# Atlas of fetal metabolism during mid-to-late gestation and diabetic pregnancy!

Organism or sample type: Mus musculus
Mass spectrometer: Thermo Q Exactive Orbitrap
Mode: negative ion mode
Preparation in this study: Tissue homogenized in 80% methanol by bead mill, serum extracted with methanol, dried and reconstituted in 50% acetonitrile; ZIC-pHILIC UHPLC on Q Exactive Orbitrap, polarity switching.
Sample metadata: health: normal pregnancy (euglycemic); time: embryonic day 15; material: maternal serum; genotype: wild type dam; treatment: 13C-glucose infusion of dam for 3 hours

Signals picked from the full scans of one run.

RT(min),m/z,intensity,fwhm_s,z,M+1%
22.36,288.0691,1.7e4,76,-,-
22.36,372.9133,1.4e4,105,-,-
22.36,136.9605,1.3e4,90,-,-
22.36,436.8664,1.1e4,126,-,-
22.36,195.9503,1.0e4,55,-,-
22.42,250.9466,3.9e5,82,-,-
22.42,354.8770,9.8e4,68,1,14
22.42,194.9631,2.6e4,87,-,-
22.42,254.9299,2.4e4,66,-,-
22.42,492.8587,1.6e4,42,-,-
22.42,316.8813,1.4e4,78,-,-
22.42,447.9941,1.4e4,92,-,-
22.42,166.0602,1.1e4,80,-,-
22.42,198.9164,1.0e4,45,-,-
22.42,96.9867,1.0e4,48,-,-
22.47,328.9237,2.5e5,99,1,18
22.47,254.9181,2.3e5,97,-,-
22.47,314.8847,1.5e5,92,-,-
22.47,194.9512,1.5e5,172,-,-
22.47,332.8950,6.6e4,85,1,18
22.47,243.9795,4.3e4,348,-,-
22.47,182.9796,3.0e4,24,-,-
22.47,276.9002,3.0e4,65,-,-
22.47,256.9148,1.8e4,110,-,-
22.47,354.9025,1.7e4,85,-,-
22.47,99.0184,1.1e4,48,-,-
22.53,114.9500,4.4e4,146,-,-
22.53,158.9424,2.5e4,234,-,-
22.53,112.9344,2.0e4,97,-,-
22.53,136.0500,1.9e4,59,-,-
22.53,125.0340,1.9e4,73,-,-
22.53,96.9585,1.8e4,241,-,-
22.53,97.0392,1.0e4,49,-,-
22.59,376.8591,5.0e4,75,-,-
22.59,179.0545,3.0e4,297,-,-
22.59,315.8840,2.8e4,78,-,-
22.64,294.9023,6.3e4,34,-,-
22.64,334.8943,3.5e4,27,-,-
22.64,498.8251,2.8e4,50,-,-
22.64,312.9129,2.6e4,34,-,-
22.64,520.8068,2.4e4,57,-,-
22.64,460.8413,1.3e4,71,-,-
22.64,438.8595,1.1e4,51,-,-
22.70,312.0099,6.6e4,43,-,-
22.70,290.0282,6.2e4,88,-,-
22.70,235.1202,6.0e4,67,1,18
22.70,336.8664,5.5e4,137,-,-
22.70,194.9387,4.3e4,77,-,-
22.70,292.1908,3.8e4,67,-,-
22.70,272.0177,3.6e4,84,-,-
22.70,377.9814,3.1e4,30,-,-
22.70,264.1595,2.6e4,95,-,-
22.70,156.9535,2.3e4,63,-,-
22.70,234.9313,1.8e4,64,-,-
22.70,172.9274,1.5e4,141,-,-
22.70,253.1434,1.2e4,127,-,-
22.70,355.9995,1.0e4,37,-,-
22.75,392.8617,7.8e4,67,1,19
22.75,134.9715,6.5e4,64,-,-
22.75,414.8434,6.3e4,67,1,22
22.75,339.1983,3.8e4,46,1,20
22.75,436.8242,2.9e4,85,-,-
22.75,330.9204,2.8e4,92,-,-
22.75,221.1534,2.7e4,63,-,-
22.75,490.8719,1.7e4,64,-,-
22.75,514.7987,1.7e4,92,-,-
22.75,238.8995,1.3e4,27,-,-
22.75,184.9941,1.3e4,60,-,-
22.75,276.1957,1.2e4,74,-,-
22.75,210.9126,1.2e4,112,-,-
22.75,300.9023,1.1e4,37,-,-
22.75,235.1328,1.1e4,64,-,-
22.75,430.8712,1.1e4,58,-,-
22.75,267.1591,1.0e4,57,-,-
22.81,154.9457,8.9e4,71,-,-
22.81,235.1803,4.8e4,67,-,-
22.81,420.8516,1.6e4,144,-,-
22.81,167.1174,1.4e4,78,-,-
22.81,547.9530,1.2e4,67,-,-
22.81,247.1805,1.1e4,57,-,-
22.81,207.1377,1.0e4,78,-,-
22.86,311.1675,1.5e5,46,1,20
22.86,325.1828,1.3e5,43,1,21
22.86,116.9269,7.7e4,99,-,-
22.86,297.1518,6.0e4,40,1,24
22.86,248.9721,1.6e4,71,-,-
22.86,233.9230,1.5e4,67,-,-
22.86,291.1990,1.5e4,40,-,-
22.86,277.1832,1.5e4,37,-,-
22.86,257.2384,1.5e4,47,-,-
22.86,377.8577,1.1e4,34,-,-
22.86,117.9271,1.0e4,60,-,-
22.86,155.9454,1.0e4,57,-,-
22.92,182.8967,1.2e5,88,-,-
22.92,94.9543,2.8e4,81,-,-
22.92,525.9709,1.3e4,91,-,-
22.92,305.2145,1.3e4,33,-,-
22.97,94.9914,4.7e5,37,-,-
22.97,406.9007,1.6e5,67,1,19
22.97,232.9235,8.7e4,67,-,-
